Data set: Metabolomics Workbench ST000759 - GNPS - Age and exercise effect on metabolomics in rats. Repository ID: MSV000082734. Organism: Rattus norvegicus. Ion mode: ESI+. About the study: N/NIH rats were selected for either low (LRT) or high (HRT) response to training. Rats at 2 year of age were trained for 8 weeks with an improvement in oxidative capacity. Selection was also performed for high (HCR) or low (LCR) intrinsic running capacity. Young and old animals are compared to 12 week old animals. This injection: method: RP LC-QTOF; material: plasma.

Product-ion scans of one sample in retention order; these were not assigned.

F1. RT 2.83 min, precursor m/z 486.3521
88.1139 30.3
100.1151 5.0
147.1193 2.0
338.9542 4.6
399.2554 3.4
469.2863 7.3
486.3499 100.0

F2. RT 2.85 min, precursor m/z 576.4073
88.1140 3.3
102.1248 3.6
104.1048 4.2
119.0861 3.9
184.0749 11.1
199.0123 4.2
277.2188 1.0
397.2064 1.2
517.2657 14.2
531.2690 12.3
558.3925 7.0
559.3781 6.3
576.4017 100.0

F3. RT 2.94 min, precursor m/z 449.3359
59.0633 53.7
241.0556 2.1
284.9537 1.3
328.9941 2.4
350.3452 2.5
364.2516 1.1
366.1647 4.0
366.2125 2.2
367.2721 5.1
388.9586 1.5
389.0185 1.1
389.1549 1.1
389.2472 3.0
389.3385 4.6
414.2910 1.5
449.3375 100.0

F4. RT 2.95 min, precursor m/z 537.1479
223.0701 21.3
266.9952 38.1
281.0517 57.4
312.9276 16.0
355.0700 75.1
371.1017 100.0
372.9448 55.9
414.8722 21.5
416.0313 28.4
416.9517 37.6
432.9428 31.3
432.9747 21.9
476.9895 23.0
493.2507 13.4
502.3483 16.9
519.1177 20.6
519.4855 42.0
537.1489 47.9

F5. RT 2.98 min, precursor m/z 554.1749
73.0482 2.2
207.0310 8.9
223.0625 23.4
266.9986 19.0
281.0497 21.1
297.0815 5.9
341.0164 3.3
355.0691 71.7
371.1005 100.0
445.1183 2.7
519.1390 4.9
537.1465 9.7
554.1732 26.7

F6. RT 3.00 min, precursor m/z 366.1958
88.1121 48.9
127.0907 7.9
155.0749 2.8
181.0618 5.7
195.1248 3.1
198.1198 3.2
201.0383 5.6
201.0500 5.6
241.9769 2.6
246.0967 3.5
279.0925 100.0
279.1497 2.8
282.1789 6.1
283.1320 2.8
283.1403 4.7
283.1777 2.8
324.1582 14.2
366.1979 44.4

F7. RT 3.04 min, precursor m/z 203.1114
82.9985 100.0
101.0086 91.7
101.9487 6.5
102.0884 2.6
102.0932 11.1
102.1291 11.7
111.0047 10.9
119.0161 2.8
143.0189 33.4
143.0547 99.7
151.0736 4.8
161.0674 3.3
161.0938 6.5
186.1582 5.3

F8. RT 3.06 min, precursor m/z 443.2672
88.1111 2.6
309.2099 91.6
323.2253 100.0
339.0070 2.8
341.2337 2.4
383.2444 30.6
383.2867 3.1
443.2637 97.5

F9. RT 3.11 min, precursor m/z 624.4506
111.1132 2.0
165.0910 35.6
279.2304 2.7
351.3077 2.4
399.3246 5.1
413.2515 2.6
431.3875 100.0
482.2100 5.6
564.2174 14.1
564.2424 2.5
564.3504 2.5
566.3119 3.1
607.1730 2.4
607.4083 12.7
607.4381 5.5
624.4478 85.8

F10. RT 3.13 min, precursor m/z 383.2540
309.2086 4.9
322.9789 2.7
323.2242 100.0
324.2328 2.7
341.2373 2.3
383.2523 73.0

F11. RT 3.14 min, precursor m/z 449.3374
59.0630 26.2
104.9920 6.3
315.2258 10.7
356.0678 3.3
367.2805 100.0
372.0991 6.7
375.2360 2.1
389.2635 39.7
405.2722 3.5
407.2648 2.6

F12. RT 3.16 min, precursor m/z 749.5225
367.2786 5.9
391.2098 5.9
405.2284 4.6
437.2553 4.5
465.2487 29.5
615.4603 17.2
629.4775 17.9
689.4944 100.0
711.5490 2.2
749.5200 80.1
